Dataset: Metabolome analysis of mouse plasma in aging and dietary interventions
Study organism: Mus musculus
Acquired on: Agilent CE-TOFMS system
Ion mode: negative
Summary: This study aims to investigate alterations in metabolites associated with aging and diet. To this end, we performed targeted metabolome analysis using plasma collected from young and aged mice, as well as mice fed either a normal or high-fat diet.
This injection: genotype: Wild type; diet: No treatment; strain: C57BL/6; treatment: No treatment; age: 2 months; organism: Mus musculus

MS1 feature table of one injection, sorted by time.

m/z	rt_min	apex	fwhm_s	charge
121.593	15.09	1.9e3	3	-
120.396	15.10	5.1e3	9	-
77.995	15.10	2.9e3	50	-
103.041	15.10	2.1e3	19	-
89.025	15.11	1.9e3	8	-
194.984	15.11	1.5e3	5	-
119.803	15.13	9.9e3	5	-
121.477	15.13	2.0e3	6	-
96.973	15.14	1.6e3	23	-
119.988	15.15	7.0e3	5	-
121.843	15.15	1.6e3	5	-
121.985	15.15	1.5e3	9	-
120.332	15.16	5.7e3	8	-
121.253	15.16	2.5e3	6	-
121.638	15.16	1.7e3	4	-
120.307	15.17	5.8e3	8	-
92.191	15.17	3.6e3	5	-
134.047	15.17	2.1e3	11	-
137.044	15.17	1.7e3	20	-
59.979	15.18	1.3e4	5	-
120.173	15.18	8.4e3	7	-
106.026	15.18	1.8e3	5	-
60.927	15.19	2.8e3	10	-
194.988	15.19	1.4e3	19	-
121.991	15.20	1.4e3	5	-
59.778	15.21	1.2e4	6	-
60.863	15.21	2.8e3	10	-
60.890	15.21	2.8e3	8	-
92.425	15.21	2.0e3	7	-
118.901	15.21	1.6e3	4	-
59.983	15.23	1.3e4	17	-
60.496	15.23	4.3e3	10	-
121.445	15.23	2.0e3	6	-
119.847	15.25	9.4e3	6	-
60.121	15.25	9.3e3	13	-
58.874	15.25	4.6e3	7	-
118.552	15.25	2.0e3	6	-
58.803	15.26	4.4e3	9	-
61.258	15.26	2.4e3	8	-
123.989	15.26	2.1e3	9	-
60.383	15.28	5.0e3	5	-
121.958	15.28	1.4e3	5	-
59.979	15.29	1.3e4	5	-
119.982	15.29	7.2e3	4	-
75.980	15.29	1.6e3	9	-
61.154	15.30	2.5e3	7	-
106.022	15.30	1.9e3	19	-
696.025	15.30	1.4e3	23	-
119.771	15.31	1.1e4	6	-
118.300	15.31	2.2e3	5	-
61.532	15.31	1.8e3	5	-
61.309	15.33	2.2e3	5	-
121.394	15.33	2.0e3	6	-
61.728	15.33	1.7e3	4	-
96.970	15.33	1.6e3	22	-
61.222	15.34	2.5e3	7	-
121.266	15.34	2.4e3	9	-
60.093	15.35	1.1e4	18	-
58.767	15.35	4.5e3	3	-
137.048	15.36	1.7e3	10	-
120.275	15.37	5.8e3	4	-
121.182	15.38	2.7e3	6	-
60.166	15.39	7.4e3	35	-
129.054	15.39	3.8e3	10	1
118.622	15.39	2.0e3	7	-
121.862	15.39	1.6e3	6	-
120.665	15.40	3.6e3	6	-
120.760	15.40	3.3e3	5	-
77.993	15.40	2.7e3	14	-
118.502	15.40	2.1e3	5	-
106.018	15.40	1.7e3	6	-
120.626	15.43	3.7e3	5	-
60.637	15.43	3.6e3	4	-
61.601	15.43	1.7e3	6	-
194.984	15.43	1.7e3	8	-
73.030	15.43	1.4e3	133	-
128.036	15.44	6.0e3	9	-
121.818	15.44	1.6e3	5	-
118.667	15.46	1.8e3	7	-
61.660	15.46	1.6e3	5	-
60.203	15.47	6.6e3	3	-
120.575	15.47	4.1e3	7	-
61.523	15.47	2.0e3	6	-
61.683	15.47	1.7e3	5	-
60.338	15.48	5.7e3	5	-
60.185	15.49	7.1e3	13	-
58.839	15.49	4.2e3	5	-
59.983	15.50	1.2e4	5	-
92.191	15.50	3.5e3	6	-
134.044	15.50	2.5e3	35	-
61.569	15.50	1.8e3	4	-
137.043	15.50	1.7e3	6	-
131.036	15.50	1.6e3	9	-
61.957	15.50	1.5e3	7	-
120.173	15.51	8.3e3	6	-
60.872	15.51	2.9e3	7	-
60.854	15.51	2.8e3	11	-
61.911	15.51	1.5e3	5	-
61.113	15.53	2.8e3	5	-
89.025	15.53	1.9e3	4	-
